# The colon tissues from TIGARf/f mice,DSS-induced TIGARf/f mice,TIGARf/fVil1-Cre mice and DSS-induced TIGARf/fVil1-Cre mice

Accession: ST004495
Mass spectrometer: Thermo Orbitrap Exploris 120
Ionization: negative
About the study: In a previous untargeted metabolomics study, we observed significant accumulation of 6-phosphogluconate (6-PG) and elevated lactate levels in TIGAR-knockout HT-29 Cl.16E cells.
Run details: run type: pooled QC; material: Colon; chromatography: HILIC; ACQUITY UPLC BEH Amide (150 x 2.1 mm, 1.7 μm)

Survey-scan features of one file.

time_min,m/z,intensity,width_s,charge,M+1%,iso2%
6.17,240.9698,2.4e4,19,-,-,-
6.18,154.9475,1.4e5,5,-,-,-
6.19,184.0590,4.6e4,2,-,-,-
6.21,154.9474,1.4e5,3,-,-,-
6.22,169.9820,2.0e4,7,-,-,-
6.23,197.9631,3.1e4,14,-,-,-
6.23,157.9707,2.3e4,18,-,-,-
6.23,245.0433,2.3e4,2,-,-,-
6.24,194.0823,2.5e4,171,-,-,-
6.26,256.9611,4.8e4,16,-,-,-
6.26,280.0687,3.1e4,3,-,-,-
6.28,292.8915,2.8e4,14,-,-,-
6.29,229.0442,5.4e4,3,1,8,-
6.29,163.0184,2.2e4,2,-,-,-
6.30,236.9529,3.4e4,10,-,-,-
6.32,158.9391,1.5e5,26,-,-,-
6.32,232.9247,1.1e5,16,-,-,-
6.32,211.0013,8.7e4,2,-,-,-
6.33,159.9392,2.3e4,29,-,-,-
6.33,167.0211,4.7e4,3,-,-,-
6.34,323.0149,2.8e4,3,-,-,-
6.34,207.0511,2.4e4,2,-,-,-
6.35,290.0882,5.4e4,2,1,13,-
6.35,321.0828,2.6e4,4,-,-,-
6.36,303.0327,2.1e5,2,1,8,-
6.36,325.0146,6.3e4,2,-,-,-
6.36,151.0127,5.4e4,2,-,-,-
6.36,219.9775,2.6e4,13,-,-,-
6.38,194.9059,1.5e5,6,-,-,-
6.38,272.8832,2.4e4,5,-,-,-
6.38,313.9310,2.2e4,7,-,-,-
6.39,199.0701,1.5e5,2,1,7,-
6.39,246.0297,1.4e5,3,1,8,-
6.39,252.0465,6.2e4,2,-,-,-
6.39,334.0498,4.8e4,2,1,9,-
6.39,272.0777,4.2e4,9,1,12,-
6.39,328.0328,2.6e4,2,-,-,-
6.39,195.9059,2.3e4,5,-,-,-
6.39,363.0757,2.2e4,2,-,-,-
6.39,230.0520,2.1e4,3,-,-,-
6.39,172.9580,2.4e5,43,-,-,-
6.39,154.9475,2.1e5,36,-,-,-
6.39,315.0809,1.2e5,2,1,6,14
6.39,196.0289,5.5e4,2,-,-,-
6.39,212.0541,3.0e4,10,-,-,-
6.39,173.9575,2.4e4,43,-,-,-
6.39,155.9470,2.3e4,42,-,-,-
6.40,398.1232,7.4e4,6,-,-,-
6.40,223.0724,5.2e4,143,-,-,-
6.40,197.1547,3.8e4,147,1,13,-
6.40,189.9970,3.3e4,5,-,-,-
6.40,374.0935,2.6e4,5,-,-,-
6.40,376.0713,2.5e4,2,-,-,-
6.41,220.1191,2.6e5,2,1,10,-
6.41,321.0828,1.9e5,2,-,-,-
6.41,204.0779,1.3e5,6,-,-,-
6.41,253.1446,7.5e4,7,1,16,-
6.41,205.0826,5.2e4,2,-,-,-
6.41,217.1193,3.9e4,4,-,-,-
6.41,171.0663,3.7e4,4,-,-,-
6.41,228.0393,2.9e4,4,-,-,-
6.41,273.1347,2.1e4,7,-,-,-
6.42,265.1031,1.7e5,3,-,-,-
6.42,197.0292,1.6e5,4,1,5,-
6.42,163.0249,1.5e5,3,-,-,-
6.42,187.1089,1.1e5,3,1,10,-
6.42,165.0406,9.4e4,4,-,-,-
6.42,306.1306,8.1e4,3,-,-,-
6.42,195.0509,7.7e4,3,-,-,-
6.42,359.0993,7.1e4,3,-,-,-
6.42,298.1297,6.9e4,4,1,15,-
6.42,209.1548,6.8e4,9,1,14,-
6.42,152.0442,5.5e4,4,-,-,-
6.42,269.1396,4.4e4,5,1,13,-
6.42,194.0546,4.2e4,4,-,-,-
6.42,257.0659,3.9e4,4,-,-,-
6.42,160.9354,3.7e4,17,-,-,-
6.42,179.0562,3.6e4,4,-,-,-
6.42,287.9944,3.5e4,5,-,-,-
6.42,304.0275,3.1e4,3,-,-,-
6.42,193.0870,3.1e4,37,-,-,-
6.42,223.0812,2.8e4,4,-,-,-
6.42,271.0226,2.6e4,4,-,-,-
6.42,160.0616,2.6e4,3,-,-,-
6.42,280.1039,2.2e4,5,-,-,-
6.42,177.0406,2.1e4,4,-,-,-
6.44,290.0882,1.6e5,3,1,13,-
6.44,288.0515,1.5e5,4,1,9,-
6.44,228.0514,1.2e5,6,1,10,-
6.44,201.1246,1.1e5,3,-,-,-
6.44,268.0133,6.5e4,3,-,-,-
6.44,231.0275,5.1e4,4,-,-,-
6.44,224.0565,3.7e4,6,1,16,-
6.44,205.0618,2.3e4,11,-,-,-
6.44,242.1147,2.2e4,3,-,-,-
6.45,188.0208,1.2e5,5,-,-,-
6.45,365.1162,9.8e4,4,-,-,-
6.45,213.9970,6.7e4,3,-,-,-
6.45,368.0906,5.4e4,4,1,26,-
6.45,341.0717,4.2e4,4,-,-,-
6.45,190.0180,3.9e4,5,-,-,-
6.45,231.0139,3.0e4,4,-,-,-
6.46,306.0402,7.3e4,3,-,-,-
6.46,152.9959,6.7e4,4,-,-,-
6.46,294.0683,4.0e4,4,-,-,-
6.46,376.0710,3.9e4,3,-,-,-
6.46,295.0242,3.2e4,4,-,-,-
6.46,248.0025,2.6e4,7,-,-,-
6.47,315.0808,1.6e5,4,1,8,-
6.47,207.0636,1.6e5,4,1,7,-
6.47,150.0422,1.2e5,15,-,-,-
6.47,288.0617,6.8e4,11,1,7,34
6.47,270.0593,6.1e4,5,-,-,-
6.47,327.0464,5.8e4,2,-,-,-
6.47,330.0208,5.4e4,2,-,-,-
6.47,190.0371,4.5e4,15,-,-,-
6.47,234.0472,2.7e4,2,-,-,-
6.48,173.0819,4.9e4,3,-,-,-
6.48,256.9611,2.9e4,23,-,-,-
6.49,232.9247,8.2e4,24,-,-,-
6.51,263.0125,3.2e4,22,-,-,-
6.51,241.0119,1.8e5,3,1,8,-
6.51,381.0087,3.4e4,14,-,-,-
6.52,223.0200,1.7e5,22,-,-,-
6.52,305.0231,1.3e5,14,-,-,-
6.52,371.2182,1.1e5,2,1,19,-
6.53,299.0062,1.1e5,23,-,-,-
6.53,387.0256,7.6e4,14,1,13,-
6.53,280.9782,2.2e4,22,-,-,-
6.53,220.9960,3.5e4,54,-,-,-
6.53,225.9946,2.8e4,22,-,-,-
6.53,254.9611,2.2e4,23,-,-,-
6.54,283.0286,2.4e4,24,-,-,-
6.54,186.0520,1.2e5,2,1,7,-
6.54,168.0415,2.9e4,2,-,-,-
6.54,290.0380,2.2e4,3,-,-,-
6.55,290.0882,1.7e5,3,1,13,-
6.55,173.0932,1.0e5,6,1,7,-
6.57,198.0496,7.4e4,3,-,-,-
6.57,242.0799,4.4e4,2,-,-,-
6.57,177.0517,3.2e4,6,-,-,-
6.57,257.0867,2.1e4,2,-,-,-
6.57,259.0911,3.6e4,5,-,-,-
6.57,176.0096,3.3e4,12,-,-,-
6.57,228.0627,2.2e4,3,-,-,-
6.59,200.0541,1.9e5,10,1,8,-
6.59,276.0402,2.3e4,9,-,-,-
6.60,341.1085,3.8e4,3,1,15,-
6.61,302.0730,2.5e4,3,-,-,-
6.62,239.0771,2.1e4,3,-,-,-
6.63,179.0561,5.3e4,4,-,-,-
6.63,193.0653,3.1e4,3,-,-,-
6.63,228.0637,2.9e4,2,-,-,-
6.64,216.0514,6.4e4,5,-,-,-
6.64,241.0119,5.4e4,3,-,-,-
6.64,174.0408,1.1e5,2,1,9,-
6.64,172.0616,3.0e4,5,-,-,-
6.65,307.0241,2.6e4,3,-,-,-
6.69,236.9529,4.5e4,20,-,-,-
6.69,215.0650,2.1e4,5,-,-,-
6.70,156.0279,2.5e5,6,1,5,-
6.70,194.9059,1.7e5,23,-,-,-
6.70,232.0140,1.3e5,6,1,7,-
6.70,171.0387,4.1e4,4,-,-,-
6.70,159.0024,3.7e4,7,-,-,-
6.70,272.8832,3.4e4,21,-,-,-
6.70,314.0171,2.7e4,7,-,-,-
6.71,238.0309,3.1e4,6,-,-,-
6.71,216.0364,2.2e4,6,-,-,-
6.72,172.0187,5.9e4,2,-,-,-
6.72,195.9059,2.8e4,22,-,-,-
6.72,313.9310,2.7e4,22,-,-,-
6.76,201.0993,2.3e4,2,-,-,-
6.77,161.0456,1.8e5,3,1,6,-
6.77,306.0835,2.3e4,2,-,-,-
6.78,241.0120,3.4e4,2,-,-,-
6.78,184.0364,3.9e4,4,-,-,-
6.78,258.1458,2.6e4,3,-,-,-
6.78,206.0183,2.5e4,3,-,-,-
6.79,249.9969,3.1e4,2,-,-,-
6.80,219.9776,3.2e4,23,-,-,-
6.82,210.0538,1.8e5,4,1,8,-
6.82,152.0024,1.7e5,3,1,4,-
6.82,217.9742,1.2e5,2,1,5,4
6.82,195.9922,6.3e4,3,-,-,-
6.82,299.9773,5.5e4,3,1,9,-
6.82,259.0130,3.6e4,2,-,-,-
6.82,164.0000,2.5e4,2,-,-,-
6.82,233.9481,2.4e4,2,-,-,-
6.82,284.0906,2.1e4,4,-,-,-
6.83,253.0501,2.9e4,2,-,-,-
6.83,220.0074,2.2e4,2,-,-,-
6.84,160.0377,9.8e4,3,1,13,-
6.84,169.8778,9.6e4,160,-,-,-
6.84,286.1020,9.3e4,3,-,-,-
6.84,253.0094,9.1e4,4,-,-,-
6.84,308.0990,7.7e4,6,1,23,-
6.84,249.0166,7.3e4,3,-,-,-
6.84,287.1403,3.8e4,133,-,-,-
6.84,171.8743,3.6e4,163,-,-,-
